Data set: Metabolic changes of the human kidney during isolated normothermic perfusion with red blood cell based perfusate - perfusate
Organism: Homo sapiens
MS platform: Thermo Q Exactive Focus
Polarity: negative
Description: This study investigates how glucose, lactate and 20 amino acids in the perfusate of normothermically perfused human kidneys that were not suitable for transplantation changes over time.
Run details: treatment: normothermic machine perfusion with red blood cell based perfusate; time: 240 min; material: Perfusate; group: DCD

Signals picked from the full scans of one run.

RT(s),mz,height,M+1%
1127,430.836,7.3e4,-
1127,348.921,2.8e4,-
1127,306.926,3.2e4,-
1128,173.072,5.6e4,-
1128,79.956,2.8e4,-
1129,156.005,1.9e5,-
1129,235.922,1.0e5,-
1129,294.831,5.6e4,-
1129,125.900,3.6e4,-
1130,408.888,9.6e4,-
1130,372.970,3.4e4,-
1130,76.970,8.3e4,-
1130,293.997,2.8e4,-
1131,313.900,4.1e4,-
1131,119.000,5.2e4,-
1131,428.911,4.1e4,-
1131,388.893,4.8e4,-
1132,76.970,8.0e4,-
1132,254.931,7.0e4,-
1132,288.082,6.9e4,-
1132,167.983,2.2e5,-
1133,294.890,1.4e5,-
1133,348.103,1.3e5,-
1133,96.960,8.8e4,-
1133,254.938,4.3e4,-
1133,119.001,4.1e4,-
1133,125.900,3.5e4,-
1133,278.930,2.9e4,-
1133,158.952,4.2e4,-
1133,119.069,5.3e4,-
1133,174.899,4.2e4,-
1134,331.910,8.0e4,-
1134,253.933,9.3e4,-
1134,148.973,3.9e4,-
1135,344.997,3.6e4,-
1135,188.059,3.4e4,-
1136,158.952,4.3e4,-
1136,125.900,3.5e4,-
1136,175.020,3.9e4,-
1136,119.071,3.5e4,-
1138,288.949,3.4e4,-
1138,159.077,3.0e4,-
1138,125.900,3.8e4,-
1139,112.955,4.2e4,-
1139,157.005,1.1e5,-
1139,76.970,9.2e4,-
1139,356.907,5.1e4,-
1140,265.148,7.6e4,-
1141,187.097,3.1e4,-
1141,111.000,5.8e4,-
1141,309.174,3.0e4,-
1142,175.018,4.5e4,-
1142,119.069,4.9e4,-
1143,332.084,1.4e5,-
1144,217.854,7.1e4,-
1144,190.035,3.3e4,-
1144,110.976,3.2e4,-
1144,79.956,2.9e4,-
1144,76.970,9.3e4,-
1144,78.959,3.9e4,-
1145,350.861,4.3e4,-
1145,424.077,4.1e4,-
1145,286.916,3.8e4,-
1145,125.900,4.0e4,-
1145,79.956,2.9e4,-
1147,139.007,3.9e4,-
1147,76.970,1.1e5,-
1148,125.900,4.2e4,-
1149,175.020,3.1e4,-
1149,76.970,9.7e4,-
1149,290.077,3.7e4,-
1150,174.893,3.0e4,-
1151,79.956,2.9e4,-
1152,96.977,1.3e5,-
1152,228.009,2.9e4,-
1153,236.929,8.8e4,-
1153,270.062,4.6e4,-
1153,273.883,1.9e5,-
1153,349.098,8.2e4,-
1153,147.049,3.0e4,-
1154,119.001,5.0e4,-
1155,76.970,9.7e4,-
1156,332.917,2.9e4,-
1157,158.952,8.8e4,-
1157,159.077,3.2e4,-
1158,289.076,2.2e5,-
1158,76.970,1.1e5,-
1158,213.963,4.5e4,-
1159,76.970,1.0e5,-
1159,174.899,4.8e4,-
1159,285.919,7.9e4,-
1159,79.956,2.9e4,-
1160,96.977,1.3e5,-
1160,176.895,3.0e4,-
1161,125.900,3.9e4,-
1161,119.070,3.9e4,-
1162,270.889,4.9e4,-
1162,214.859,3.6e4,-
1164,76.970,1.1e5,-
1164,118.999,4.5e4,-
1164,79.956,2.9e4,-
1167,78.959,3.1e4,-
1167,125.900,4.5e4,-
1167,290.107,3.9e4,-
1167,248.988,2.9e4,-
1168,79.956,2.9e4,-
1169,132.030,3.4e4,-
1170,119.000,4.7e4,-
1171,76.970,1.1e5,-
1173,348.934,4.2e4,-
1173,162.893,3.5e4,-
1174,79.956,3.0e4,-
1174,125.900,4.0e4,-
1176,272.063,1.1e5,-
1176,125.900,4.1e4,-
1176,437.059,2.8e4,-
1176,167.057,1.8e5,-
1176,76.970,1.1e5,-
1178,76.970,1.0e5,-
1181,96.977,1.4e5,-
1181,125.900,4.6e4,-
1182,288.082,1.1e5,-
1182,76.970,1.1e5,-
1183,119.001,4.2e4,-
1184,232.979,1.5e5,-
1184,96.977,1.3e5,-
1184,436.059,1.1e5,-
1184,615.174,6.8e4,-
1184,368.081,1.2e5,-
1186,79.956,2.9e4,-
1186,137.035,3.2e4,-
1188,76.970,1.2e5,-
1189,119.070,4.0e4,-
1189,249.986,3.7e4,-
1189,125.900,4.9e4,-
1190,96.977,1.4e5,-
1194,79.956,3.0e4,-
1195,96.977,1.5e5,-
1196,147.946,4.7e4,-
1197,243.135,3.0e4,-
1197,79.956,2.8e4,-
1197,229.119,7.2e4,-
1199,168.050,1.4e5,-
1199,96.977,1.4e5,-
1199,292.115,3.9e4,-
1199,304.078,5.3e4,-
1200,244.961,7.3e4,-
1200,76.970,1.2e5,-
1201,125.900,4.4e4,-
1202,184.994,1.1e5,-
1202,220.971,6.7e4,-
1204,96.977,1.4e5,-
1204,119.001,3.6e4,-
1204,125.900,3.6e4,-
1208,125.900,3.7e4,-
1208,119.070,3.2e4,-
1208,187.072,3.4e4,-
1209,248.989,3.7e4,-
1210,151.026,1.2e5,7
1210,76.970,1.2e5,-
1212,79.956,3.0e4,-
1212,555.154,2.1e5,31
1213,96.977,1.5e5,-
1213,157.976,5.1e4,-
1214,125.900,3.6e4,-
1214,236.953,9.6e4,-
1215,210.931,1.1e5,-
1215,140.986,5.1e4,-
1215,214.022,4.2e4,-
1216,96.977,1.4e5,-
1216,119.001,2.8e4,-
1217,76.970,1.3e5,-
1217,79.956,2.8e4,-
1217,96.977,1.5e5,-
1218,232.924,3.9e4,-
1219,76.970,1.3e5,-
1220,237.950,1.3e5,-
1220,222.968,3.1e4,-
1220,96.960,2.8e4,-
1221,96.977,1.5e5,-
1224,96.977,1.4e5,-
1225,153.992,4.2e4,-
1225,76.970,1.3e5,-
1226,95.980,2.4e5,-
1226,313.931,6.3e4,-
1227,76.970,1.2e5,-
1227,173.957,1.1e5,-
1228,96.977,1.6e5,-
1228,96.985,4.1e4,-
1228,125.900,3.7e4,-
1229,119.000,3.4e4,-
1229,154.947,1.2e5,-
1230,76.970,1.4e5,-
1230,364.055,8.4e4,-
1231,96.977,1.4e5,-
1233,119.070,3.2e4,-
1233,144.975,7.4e4,-
1234,209.934,2.9e4,-
1236,76.970,1.3e5,-
1237,96.977,1.5e5,-
1238,125.900,3.6e4,-
1238,119.001,3.2e4,-
1239,140.986,5.1e4,-
1240,76.970,1.4e5,-
1242,119.069,3.4e4,-
1244,119.070,2.8e4,-
1246,577.136,3.4e4,-
1247,119.000,3.1e4,-
1248,125.900,2.9e4,-
1248,140.986,4.6e4,-
1248,125.900,3.2e4,-
1249,96.977,1.5e5,-
1251,96.977,1.5e5,-
1253,125.900,2.8e4,-
1257,96.977,1.4e5,-
1258,76.970,1.4e5,-
1258,125.900,2.9e4,-
1259,188.965,3.4e4,-
1259,119.000,2.7e4,-
1261,76.970,1.5e5,-
1261,96.977,1.4e5,-
1261,119.070,2.8e4,-
1262,125.900,3.0e4,-
1265,96.977,1.4e5,-
1268,125.900,3.2e4,-
1268,96.977,1.5e5,-
1270,76.970,1.3e5,-
1272,76.970,1.5e5,-
1273,125.900,3.3e4,-
1274,237.871,2.9e4,-
1276,370.061,1.6e5,-
1277,240.871,4.5e4,-
1277,119.001,2.8e4,-
1279,96.977,1.5e5,-
1279,143.915,9.4e4,-
1279,125.900,2.7e4,-
1280,76.970,1.4e5,-
1280,140.986,4.6e4,-
1281,96.977,1.4e5,-
1284,76.970,1.3e5,-
1286,308.060,1.1e5,-
1287,96.977,1.4e5,-
1289,96.977,1.3e5,-
1291,96.977,1.3e5,-
1293,96.977,1.3e5,-
1296,238.870,3.2e4,-
1296,234.872,2.8e4,-
1297,96.977,1.4e5,-
1299,125.900,3.2e4,-
1302,96.977,1.4e5,-
1304,125.900,2.9e4,-
1306,96.977,1.2e5,-
1310,174.956,6.1e4,-
1313,96.977,1.4e5,-
1313,125.900,2.7e4,-
1314,174.956,5.0e4,-
1314,76.970,1.4e5,-
1315,111.020,9.9e4,-
1315,130.957,2.8e4,-
1317,174.956,4.8e4,-
1320,96.977,1.2e5,-
1321,174.956,4.1e4,-
1323,174.956,4.5e4,-
1323,96.977,1.2e5,-
1323,125.900,3.0e4,-
1325,324.052,6.3e4,-
1327,248.080,3.8e4,-
1328,125.900,2.8e4,-
1329,322.055,1.6e5,-
1330,167.837,7.0e4,-
1332,468.030,5.2e4,-
1333,98.967,7.4e4,-
1335,404.014,5.8e4,-
1336,96.977,1.1e5,-
1337,160.061,3.1e4,-
1342,187.107,2.0e5,-
1343,96.977,1.3e5,-
1343,196.853,3.7e4,-
1343,187.051,4.3e4,-
1344,215.074,2.9e4,-
1344,141.067,2.8e4,-
1344,140.986,4.5e4,-
1345,336.898,5.4e4,32
1345,171.831,4.3e4,-
1345,297.153,3.0e4,-
1345,214.135,2.5e5,-
1345,84.009,1.1e5,-
1348,125.900,3.1e4,-
1350,118.005,3.8e4,-
1351,96.977,1.2e5,-
1351,125.900,3.2e4,-
1352,147.056,2.8e4,-
1352,140.986,4.1e4,-
1353,194.856,3.9e4,-
1356,349.074,1.8e5,-
1356,316.890,5.8e4,-
1356,275.935,3.5e4,-
1356,293.176,3.3e4,-
1356,344.037,2.8e4,-
1356,392.042,2.8e4,-
1357,311.168,7.8e4,-
1357,116.010,5.2e4,-
1358,96.977,1.1e5,-
1358,85.999,8.8e4,-
1358,175.124,6.0e4,-
1358,209.129,3.8e4,-
1358,371.055,3.6e4,-
1358,123.022,3.4e4,-
1358,123.989,6.6e4,-
1358,125.900,2.8e4,-
1359,248.973,2.4e5,-
1359,213.186,3.0e4,-
1360,114.934,1.1e5,-
1361,83.033,1.1e5,-
1361,160.954,7.7e4,-
1361,158.956,7.6e4,-
1361,298.913,3.7e4,-
1362,172.088,9.6e4,-
1362,161.072,3.3e4,-
1362,394.868,3.2e4,-
1363,199.170,7.5e4,-
1363,136.863,3.5e4,-
1363,339.927,3.0e4,-
1365,169.834,7.8e4,-
1365,126.905,3.6e4,-
1365,194.939,3.0e4,-
1366,214.071,2.2e5,-
1366,205.160,1.7e5,-
1366,270.088,7.0e4,-
1366,319.152,4.0e4,-
1366,333.131,3.1e4,-
1366,315.254,2.9e4,-
1366,87.045,8.2e4,-
1366,325.184,7.4e4,21
1367,198.954,6.1e4,-
1367,221.874,2.8e4,-
1367,119.061,6.8e4,-
1367,180.078,4.2e4,-
1367,257.939,3.7e4,-
1367,228.205,3.1e4,-
1367,125.900,3.0e4,-
1368,241.217,1.2e5,-
1370,118.927,7.5e4,-
1371,96.986,7.4e4,-
1371,129.092,6.7e4,-
1371,201.122,6.4e4,-
1371,101.981,3.5e4,-
1372,151.051,1.5e5,-
1372,134.865,8.5e4,-
1372,281.248,1.6e5,20
1372,276.931,1.3e5,-
1372,219.175,8.6e4,-
1372,146.025,6.2e4,-
1372,235.120,4.7e4,-
1372,150.075,3.6e4,-
1373,221.104,1.6e5,-
1373,210.088,1.2e5,-
1373,135.093,9.2e4,-
1373,160.935,4.7e4,-
1373,137.072,4.7e4,-
1373,140.986,4.3e4,-
1373,125.900,3.4e4,-
1373,245.895,3.4e4,-
1373,150.112,3.3e4,-
1373,330.919,3.2e4,-
1373,132.868,1.5e5,-
1373,253.217,1.1e5,-
1373,145.077,1.0e5,-
1373,217.854,7.9e4,-
1373,357.937,4.4e4,23
1373,164.091,4.1e4,-
1373,159.075,6.0e4,-
1373,206.163,3.0e4,-
1374,132.900,6.6e4,-
1374,152.035,5.9e4,-
1374,141.924,3.2e4,-
1375,258.921,4.0e4,-
1375,101.061,1.0e5,-
1377,131.061,3.7e4,-
1377,161.913,1.2e5,-
1378,176.983,9.0e4,-
1378,135.895,1.2e5,-
1379,148.096,8.1e4,-
1379,192.078,3.8e4,-
1379,178.963,3.3e4,-
1379,183.097,7.1e4,-
1379,269.248,6.4e4,-
1379,214.859,3.8e4,-
1379,191.107,2.8e4,-
1380,227.201,2.0e5,-
1380,161.108,9.1e4,-
1380,339.200,4.7e4,28
1380,284.267,2.4e5,-
1380,96.977,1.0e5,-
1380,214.047,4.0e4,-
1380,206.942,2.5e5,-
1380,123.056,2.1e5,-
1380,81.046,1.1e5,-
1380,189.140,8.4e4,14
1380,243.899,7.6e4,-
